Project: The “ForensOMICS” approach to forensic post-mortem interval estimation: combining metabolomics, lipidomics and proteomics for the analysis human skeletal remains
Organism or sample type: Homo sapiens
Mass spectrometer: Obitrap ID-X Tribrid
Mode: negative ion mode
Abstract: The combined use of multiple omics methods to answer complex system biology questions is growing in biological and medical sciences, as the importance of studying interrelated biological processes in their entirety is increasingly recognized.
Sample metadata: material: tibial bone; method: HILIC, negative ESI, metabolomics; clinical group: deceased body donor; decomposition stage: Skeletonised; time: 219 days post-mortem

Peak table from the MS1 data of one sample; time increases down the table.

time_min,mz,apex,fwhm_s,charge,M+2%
1.73,355.228,5.2e4,6,-,-
1.73,517.316,4.0e4,11,-,-
1.73,814.435,3.9e4,4,-,-
1.73,611.200,3.4e4,6,-,-
1.73,1029.686,2.9e4,4,-,-
1.73,723.499,2.8e4,4,-,-
1.73,445.294,2.7e4,5,-,-
1.74,612.185,1.4e5,11,1,-
1.74,431.336,6.4e4,5,-,-
1.74,460.138,5.3e4,12,-,-
1.74,463.089,4.7e4,5,-,-
1.74,447.274,4.6e4,4,-,-
1.74,651.431,4.5e4,5,-,-
1.74,605.440,4.1e4,7,-,-
1.74,1189.711,3.7e4,6,-,-
1.74,517.281,3.0e4,4,-,-
1.75,475.269,1.6e5,9,1,-
1.75,562.954,1.2e5,5,-,-
1.75,1181.712,1.2e5,4,-,-
1.75,474.273,9.4e4,4,-,-
1.75,489.321,6.9e4,10,-,-
1.75,461.170,4.7e4,5,-,-
1.75,473.169,4.6e4,6,-,-
1.75,377.180,3.8e4,7,-,-
1.76,371.278,6.9e4,9,-,-
1.76,698.253,6.5e4,5,-,-
1.76,639.427,6.5e4,17,-,-
1.76,488.133,5.9e4,7,-,-
1.76,490.149,4.4e4,9,-,-
1.76,641.442,4.1e4,11,-,-
1.77,607.455,3.3e4,6,-,-
1.78,606.272,5.7e4,5,-,-
1.78,542.885,3.2e4,5,-,-
1.79,736.135,9.3e4,5,1,-
1.79,420.281,9.1e4,13,-,-
1.79,422.228,8.5e4,7,-,-
1.79,444.143,8.4e4,8,-,-
1.79,1181.210,7.0e4,7,-,-
1.79,713.273,5.9e4,5,-,-
1.79,428.131,5.6e4,7,-,-
1.79,386.122,4.6e4,7,-,-
1.79,479.133,4.5e4,8,-,-
1.79,629.425,4.5e4,5,-,-
1.79,566.964,4.2e4,6,-,-
1.79,489.201,4.1e4,6,-,-
1.79,464.327,4.1e4,8,-,-
1.79,540.887,4.0e4,6,-,-
1.79,815.421,3.7e4,5,-,-
1.79,464.170,3.5e4,9,-,-
1.79,357.243,3.2e4,6,-,-
1.79,474.292,3.0e4,8,-,-
1.80,638.276,1.3e5,7,1,-
1.80,533.199,9.5e4,7,-,-
1.80,491.336,6.5e4,7,-,-
1.80,510.879,6.0e4,9,-,-
1.80,580.122,5.0e4,8,-,-
1.80,618.308,4.9e4,5,-,-
1.80,505.204,4.6e4,6,-,-
1.80,526.864,4.1e4,4,-,-
1.80,485.058,4.0e4,5,-,-
1.80,385.937,3.9e4,6,-,-
1.80,379.209,3.5e4,9,-,-
1.81,797.236,5.2e4,6,-,-
1.81,373.164,5.0e4,8,-,-
1.81,639.396,4.2e4,8,-,-
1.82,433.126,1.6e5,6,-,-
1.82,522.211,1.5e5,9,1,-
1.82,651.103,1.1e5,6,-,-
1.82,719.090,1.0e5,5,-,-
1.82,559.022,9.6e4,7,-,-
1.82,422.280,9.5e4,12,-,-
1.82,787.077,7.5e4,6,-,-
1.82,487.204,6.9e4,6,-,-
1.82,644.443,5.4e4,7,-,-
1.82,578.200,5.2e4,5,-,-
1.82,730.821,5.0e4,5,-,-
1.82,649.378,5.0e4,6,-,-
1.82,455.113,4.8e4,6,-,-
1.82,743.510,4.8e4,4,-,-
1.82,453.924,4.6e4,6,-,-
1.82,637.087,4.3e4,5,-,-
1.82,531.368,4.3e4,10,-,-
1.82,792.856,4.0e4,8,-,-
1.82,623.342,3.8e4,6,-,-
1.82,427.135,3.6e4,6,-,-
1.82,427.283,2.9e4,6,-,-
1.83,732.428,1.1e5,5,-,-
1.83,501.113,9.4e4,5,-,-
1.83,395.128,8.3e4,5,-,-
1.83,463.116,7.5e4,5,-,-
1.83,473.289,6.9e4,8,-,-
1.83,358.991,6.1e4,8,-,-
1.83,843.241,5.9e4,8,-,-
1.83,480.164,5.7e4,9,-,-
1.83,381.112,4.9e4,5,-,-
1.83,746.442,4.7e4,5,-,-
1.83,381.224,4.4e4,9,-,-
1.83,517.087,4.1e4,5,-,-
1.83,688.387,4.0e4,7,-,-
1.83,654.231,3.8e4,7,-,-
1.83,449.100,3.6e4,4,-,-
1.83,369.299,2.7e4,5,-,-
1.83,583.115,1.6e5,6,1,-
1.83,353.198,9.7e4,8,-,-
1.83,569.100,8.4e4,5,-,-
1.83,757.526,6.8e4,8,1,-
1.83,484.868,6.7e4,7,-,-
1.83,408.104,6.2e4,7,-,-
1.83,411.123,4.8e4,7,-,-
1.83,808.458,4.7e4,8,-,-
1.83,1188.216,4.4e4,7,2,-
1.83,445.045,4.4e4,4,-,-
1.83,431.030,4.3e4,22,-,-
1.83,703.229,4.3e4,4,-,-
1.83,472.138,4.0e4,5,-,-
1.83,561.154,3.8e4,7,-,-
1.83,419.169,3.6e4,9,-,-
1.83,445.130,3.6e4,13,-,-
1.83,502.185,3.3e4,9,-,-
1.83,678.283,3.2e4,4,-,-
1.83,463.056,3.1e4,4,-,-
1.84,463.325,1.4e5,9,-,-
1.84,454.110,1.3e5,9,-,-
1.84,504.201,1.2e5,8,-,-
1.84,712.269,1.1e5,8,-,-
1.84,372.180,1.1e5,11,1,-
1.84,643.441,9.3e4,8,-,-
1.84,500.100,8.8e4,9,-,-
1.84,531.103,7.9e4,5,-,-
1.84,375.273,7.8e4,11,-,-
1.84,762.453,7.5e4,6,-,-
1.84,740.843,7.3e4,8,-,-
1.84,377.002,6.8e4,7,-,-
1.84,724.869,6.8e4,8,-,-
1.84,487.001,6.6e4,7,-,-
1.84,475.325,6.3e4,8,-,-
1.84,357.012,6.3e4,4,-,-
1.84,599.089,5.6e4,6,-,-
1.84,1082.622,5.0e4,7,-,-
1.84,735.064,4.9e4,5,-,-
1.84,630.324,4.9e4,7,-,-
1.84,610.304,4.6e4,9,-,-
1.84,641.374,4.1e4,5,-,-
1.84,715.479,3.9e4,8,-,-
1.84,640.431,3.7e4,5,-,-
1.84,462.328,3.5e4,12,-,-
1.84,610.824,3.2e4,3,-,-
1.84,406.864,3.2e4,7,-,-
1.84,406.268,3.2e4,18,-,-
1.84,449.041,3.0e4,23,-,-
1.86,656.882,1.1e5,9,-,-
1.86,672.856,1.0e5,7,-,-
1.86,535.364,8.9e4,10,1,-
1.86,493.317,8.6e4,11,-,-
1.86,552.856,6.4e4,7,-,-
1.86,516.132,5.5e4,5,-,-
1.86,701.386,5.2e4,13,-,-
1.86,756.818,4.1e4,7,-,-
1.86,359.186,3.9e4,11,-,-
1.86,578.866,3.5e4,4,-,-
1.86,509.007,3.5e4,8,-,-
1.86,844.243,3.4e4,5,-,-
1.86,733.431,3.4e4,6,-,-
1.86,354.169,3.3e4,8,-,-
1.87,440.996,9.1e4,7,-,-
1.87,620.843,5.1e4,7,-,-
1.87,437.059,4.8e4,5,-,-
1.87,363.214,3.9e4,14,-,-
1.87,519.064,3.6e4,6,-,-
1.87,416.881,3.2e4,2,-,-
1.87,419.049,7.5e4,9,-,-
1.87,688.830,6.3e4,6,-,-
1.87,653.411,6.1e4,8,-,-
1.87,505.047,4.0e4,8,-,-
1.87,474.851,3.7e4,11,-,-
1.87,803.054,3.3e4,4,-,-
1.87,722.397,2.7e4,5,-,-
1.88,560.076,8.8e4,13,-,-
1.88,889.492,4.3e4,4,-,-
1.89,666.308,1.3e5,7,1,-
1.89,397.224,7.9e4,8,-,-
1.89,681.093,5.9e4,7,-,-
1.89,441.249,5.8e4,9,-,-
1.89,423.007,5.4e4,8,-,-
1.89,368.149,4.8e4,11,-,-
1.89,980.975,3.8e4,7,-,-
1.89,869.081,3.5e4,3,-,-
1.90,726.285,1.5e5,6,1,35
1.90,665.119,1.1e5,5,-,-
1.90,658.460,8.6e4,5,-,-
1.90,816.498,8.1e4,10,-,-
1.90,409.143,7.7e4,7,1,-
1.90,477.131,7.6e4,5,-,-
1.90,507.029,6.0e4,19,-,-
1.90,1064.668,5.9e4,8,1,-
1.90,354.133,5.1e4,9,-,-
1.90,749.079,5.1e4,5,-,-
1.90,801.093,4.8e4,8,-,-
1.90,817.067,4.4e4,6,-,-
1.90,776.469,4.2e4,7,-,-
1.90,822.474,4.2e4,6,-,-
1.90,417.218,3.8e4,8,-,-
1.90,1054.637,3.5e4,7,-,-
1.90,481.257,2.9e4,4,-,-
1.90,829.489,2.9e4,6,-,-
1.91,511.078,1.2e5,5,1,24
1.91,433.010,7.8e4,12,-,-
1.91,624.319,7.5e4,5,1,-
1.91,613.105,7.3e4,5,-,-
1.91,545.119,6.7e4,9,-,-
1.91,802.481,5.9e4,6,-,-
1.91,510.233,5.5e4,6,-,-
1.91,716.434,5.3e4,6,-,-
1.91,772.545,5.2e4,5,-,-
1.91,514.086,4.4e4,10,-,-
1.91,562.074,4.2e4,12,-,-
1.92,651.373,6.9e4,6,1,-
1.92,791.264,6.3e4,4,1,-
1.92,579.065,5.6e4,6,-,-
1.92,625.054,5.0e4,6,-,-
1.92,1114.658,4.7e4,5,-,-
1.92,673.356,4.7e4,6,1,-
1.92,493.067,3.9e4,6,-,-
1.92,819.459,3.6e4,5,-,-
1.92,820.459,3.1e4,6,-,-
1.92,1068.652,3.1e4,5,-,-
1.92,431.219,3.0e4,5,-,-
1.92,501.049,3.0e4,7,-,-
1.92,697.411,2.8e4,5,-,-
1.92,357.169,2.7e4,5,-,-
1.93,1146.684,9.9e4,5,1,40
1.93,946.586,8.8e4,6,1,-
1.93,715.401,7.4e4,8,1,-
1.93,729.495,5.8e4,7,-,-
1.93,545.246,5.0e4,6,-,-
1.93,778.447,4.6e4,6,1,-
1.93,383.141,4.3e4,4,-,-
1.93,1025.640,3.7e4,6,-,-
1.93,410.160,3.5e4,7,-,-
1.93,659.458,3.3e4,3,-,-
1.93,528.068,3.2e4,6,-,-
1.93,961.637,2.8e4,4,-,-
1.94,771.542,8.3e4,6,-,-
1.94,694.427,7.6e4,6,1,-
1.94,733.106,7.3e4,8,-,-
1.94,705.372,5.8e4,7,-,-
1.94,435.080,5.7e4,3,-,-
1.94,561.079,5.3e4,8,-,-
1.94,469.256,5.1e4,10,-,-
1.94,1121.624,5.1e4,4,1,-
1.94,706.404,4.8e4,6,-,-
1.94,1124.700,4.7e4,5,1,-
1.94,1078.686,4.4e4,6,1,-
1.94,598.135,4.1e4,5,-,-
1.94,535.101,4.1e4,4,-,-
1.94,740.300,4.0e4,5,-,-
1.94,959.494,4.0e4,6,-,-
1.94,828.485,3.8e4,6,-,-
1.94,770.454,3.5e4,7,-,-
1.94,517.214,3.3e4,4,-,-
1.94,713.469,3.2e4,5,-,-
1.94,582.046,2.9e4,6,-,-
1.94,467.262,2.8e4,7,-,-
1.94,431.182,2.8e4,5,-,-
1.95,997.618,1.1e5,7,1,53
1.95,449.060,8.2e4,7,-,-
1.95,818.456,6.6e4,6,-,-
1.95,497.026,5.7e4,10,1,-
1.95,854.409,4.4e4,4,1,-
1.95,494.358,3.7e4,6,-,-
1.95,665.389,3.3e4,4,-,-
1.95,604.350,3.2e4,6,-,-
1.95,830.498,3.1e4,4,-,-
1.95,667.425,2.8e4,4,-,-
1.96,353.214,9.4e4,13,-,-
1.96,758.454,7.2e4,8,1,-
1.96,1090.715,6.6e4,6,-,-
1.96,794.501,6.6e4,7,1,-
1.96,917.479,6.4e4,10,-,-
1.96,375.023,6.4e4,7,-,-
1.96,389.075,5.7e4,7,-,-
1.96,373.201,5.1e4,5,-,-
1.96,861.506,5.0e4,7,-,-
1.96,768.522,3.9e4,6,-,-
1.96,681.442,3.3e4,7,-,-
1.96,1034.633,2.8e4,3,-,-
1.97,489.258,1.3e5,6,-,-
1.97,746.458,1.3e5,6,1,-
1.97,366.133,1.0e5,12,-,-
1.97,980.476,9.0e4,7,1,-
1.97,784.472,8.5e4,7,1,-
1.97,356.185,7.8e4,4,-,-
1.97,958.493,6.4e4,7,-,-
1.97,1024.637,6.2e4,7,-,-
1.97,387.285,6.1e4,7,-,-
1.97,832.472,4.8e4,6,-,-
1.97,757.423,4.5e4,4,-,-
1.97,587.318,3.9e4,5,-,-
1.97,789.487,3.8e4,12,-,-
1.97,1094.691,3.6e4,4,-,-
1.97,405.088,3.6e4,6,-,-
1.97,658.424,3.5e4,16,-,-
1.97,375.255,3.2e4,14,-,-
1.97,491.146,3.1e4,5,-,-
1.97,624.436,2.9e4,6,-,-
1.98,1160.700,8.6e4,4,1,-
1.98,826.444,8.1e4,7,1,-
1.98,803.501,8.1e4,6,-,-
1.98,1108.705,6.2e4,7,-,-
1.98,429.298,5.5e4,12,-,-
1.98,925.511,5.3e4,4,-,-
1.98,598.300,5.0e4,7,-,-
1.98,782.535,4.8e4,3,-,-
1.98,607.456,3.9e4,19,-,-
1.98,508.029,3.6e4,10,-,-
1.98,826.526,3.5e4,7,-,-
1.98,872.446,3.0e4,4,-,-
1.98,479.106,2.8e4,9,-,-
1.98,423.160,2.8e4,5,-,-
1.99,782.435,8.9e4,6,-,-
1.99,809.453,6.2e4,5,1,-
1.99,906.440,6.1e4,6,1,-
1.99,1104.731,5.8e4,6,1,-
1.99,679.134,5.6e4,5,-,-
1.99,503.357,5.3e4,6,-,-
1.99,421.028,4.8e4,8,-,-
1.99,1091.720,4.1e4,5,-,-
1.99,638.334,3.9e4,6,-,-
1.99,559.134,3.6e4,6,-,-
1.99,861.463,3.2e4,5,-,-
1.99,395.315,2.9e4,8,-,-
2.00,1142.689,1.6e5,6,1,42
2.00,543.160,1.3e5,6,1,-
2.00,365.216,1.3e5,5,-,-
2.00,671.472,1.1e5,7,1,-
2.00,926.557,1.1e5,6,1,-
2.00,473.322,7.5e4,7,-,-
2.00,827.522,7.2e4,7,-,-
2.00,611.147,7.1e4,7,-,-
2.00,1048.649,6.8e4,5,1,-
2.00,553.329,5.9e4,8,1,-
2.00,883.490,5.7e4,6,-,-
2.00,920.449,5.7e4,6,-,-
2.00,785.558,5.4e4,6,-,-
2.00,490.262,5.2e4,4,-,-
2.00,599.318,4.9e4,6,-,-
2.00,887.500,4.8e4,5,1,-
2.00,459.147,4.6e4,5,-,-
2.00,862.508,4.4e4,5,-,-
2.00,456.342,4.4e4,6,-,-
2.00,700.074,4.3e4,6,1,-
2.00,637.488,4.3e4,5,-,-
2.00,355.284,4.0e4,15,-,-
2.00,524.249,3.7e4,6,-,-
2.00,879.297,3.7e4,3,-,-
2.00,397.156,3.1e4,3,-,-
2.00,833.475,3.0e4,3,-,-
2.00,813.505,2.9e4,6,-,-
2.00,540.091,2.8e4,4,-,-
2.01,744.420,1.4e5,5,1,37
2.01,367.229,1.1e5,7,1,-
2.01,771.438,1.1e5,6,1,-
2.01,924.508,1.0e5,5,-,-
2.01,439.352,8.3e4,6,1,-
2.01,760.473,8.2e4,6,1,-
2.01,657.420,8.0e4,14,-,-
2.01,485.281,7.7e4,4,-,-
2.01,764.525,6.8e4,8,1,-
2.01,602.086,5.6e4,6,1,-
2.01,632.385,5.5e4,5,-,-
2.01,750.509,4.9e4,7,-,-
2.01,822.434,4.8e4,4,-,-
2.01,365.229,4.7e4,17,-,-
2.01,730.498,4.6e4,9,-,-
2.01,476.176,4.5e4,5,-,-
2.01,433.217,3.6e4,20,-,-
2.01,752.489,3.6e4,5,-,-
2.01,884.409,3.6e4,8,-,-
2.01,469.330,3.5e4,10,-,-
2.01,571.286,3.4e4,4,-,-
2.01,424.176,3.3e4,5,-,-
2.01,471.346,3.1e4,9,-,-
2.01,566.964,3.1e4,10,-,-
2.01,620.404,3.0e4,7,-,-
2.01,539.091,2.9e4,6,-,-
2.02,916.476,1.2e5,7,-,-
2.02,625.448,9.1e4,28,1,-
2.02,381.229,8.5e4,5,-,-
2.02,653.084,6.9e4,5,1,-
2.02,699.073,5.9e4,5,-,-
2.02,621.416,5.6e4,23,-,-
2.02,1109.707,5.4e4,5,-,-
2.02,1040.534,5.3e4,6,1,-
2.02,783.438,5.2e4,6,-,-
2.02,823.469,5.1e4,3,-,-
2.02,575.068,4.5e4,5,-,-
2.02,910.491,4.5e4,7,1,-
2.02,417.209,4.2e4,5,-,-
2.02,740.527,4.1e4,4,-,-
2.02,465.054,4.0e4,6,-,-
